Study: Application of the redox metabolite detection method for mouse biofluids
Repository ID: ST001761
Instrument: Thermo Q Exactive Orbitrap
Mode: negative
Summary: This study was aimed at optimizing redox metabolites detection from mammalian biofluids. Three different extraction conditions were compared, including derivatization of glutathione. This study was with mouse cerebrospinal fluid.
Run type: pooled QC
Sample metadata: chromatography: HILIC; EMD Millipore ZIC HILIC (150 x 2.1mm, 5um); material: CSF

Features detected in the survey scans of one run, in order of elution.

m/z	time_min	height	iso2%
96.977	2.97	1.5e5	-
201.077	2.97	1.7e4	-
280.207	2.99	1.6e4	-
220.147	3.00	4.3e4	-
284.956	3.00	3.6e4	-
144.030	3.00	2.9e4	-
213.143	3.00	2.7e4	-
396.948	3.00	2.6e4	-
219.969	3.00	1.9e4	-
297.917	3.00	1.8e4	-
400.869	3.00	1.6e4	-
465.305	3.02	1.7e4	-
180.988	3.02	1.4e5	-
307.960	3.02	1.0e5	-
161.989	3.02	8.0e4	-
114.936	3.02	6.3e4	-
169.087	3.02	4.1e4	-
394.965	3.02	3.5e4	-
114.020	3.02	2.9e4	-
122.007	3.02	2.9e4	-
126.976	3.02	2.5e4	-
341.115	3.02	2.1e4	-
138.942	3.02	2.1e4	-
141.056	3.02	2.1e4	-
191.129	3.02	2.0e4	-
170.082	3.02	2.0e4	-
221.118	3.02	1.9e4	-
211.145	3.02	1.8e4	-
183.139	3.02	1.7e4	-
212.002	3.02	1.7e4	-
236.174	3.02	1.7e4	-
78.967	3.02	1.5e4	-
298.943	3.02	1.5e4	-
290.979	3.05	8.9e4	-
165.997	3.05	3.6e4	-
123.902	3.05	3.5e4	-
195.004	3.05	3.3e4	-
297.280	3.05	2.6e4	-
201.113	3.05	2.6e4	-
306.964	3.05	2.4e4	-
159.018	3.05	2.0e4	-
378.988	3.05	1.9e4	-
122.003	3.07	4.0e4	-
166.066	3.07	2.1e4	-
240.059	3.07	1.7e4	-
218.985	3.07	1.6e4	-
468.953	3.10	4.4e4	-
185.118	3.10	4.3e4	-
426.860	3.10	1.8e4	-
130.095	3.10	1.5e4	-
152.971	3.12	5.2e4	-
227.129	3.12	2.1e4	-
216.933	3.12	2.0e4	-
94.038	3.12	1.7e4	-
166.957	3.12	1.7e4	-
275.988	3.15	4.9e4	-
447.974	3.15	3.8e4	-
174.041	3.15	3.2e4	-
480.891	3.15	2.1e4	-
232.925	3.15	2.0e4	-
85.004	3.15	1.6e4	-
276.980	3.17	2.8e4	-
394.965	3.17	2.1e4	-
167.989	3.17	7.5e4	-
124.994	3.17	6.5e4	-
136.994	3.17	5.3e4	-
270.252	3.17	4.5e4	-
151.963	3.17	4.2e4	-
152.983	3.17	2.5e4	-
448.967	3.17	2.5e4	-
173.118	3.17	2.3e4	-
168.966	3.17	2.2e4	-
123.056	3.17	1.9e4	-
381.232	3.17	1.7e4	-
321.985	3.20	2.5e4	-
262.974	3.20	2.3e4	-
123.045	3.20	1.9e4	-
111.009	3.22	1.3e5	-
150.986	3.22	9.9e4	-
215.020	3.22	7.5e4	-
324.949	3.22	2.6e4	-
213.143	3.22	2.2e4	-
126.092	3.22	2.1e4	-
112.999	3.22	2.1e4	-
392.986	3.22	2.1e4	-
151.051	3.22	1.7e4	-
86.025	3.22	1.6e4	-
319.970	3.25	1.5e5	-
260.923	3.25	3.2e4	-
143.035	3.25	2.9e4	-
180.034	3.25	2.2e4	-
212.075	3.25	2.0e4	-
411.964	3.27	6.2e4	-
223.985	3.27	4.2e4	-
412.955	3.27	3.9e4	-
96.009	3.27	2.1e4	-
112.040	3.27	2.0e4	-
169.135	3.27	1.9e4	-
395.390	3.27	1.9e4	-
265.163	3.27	1.7e4	-
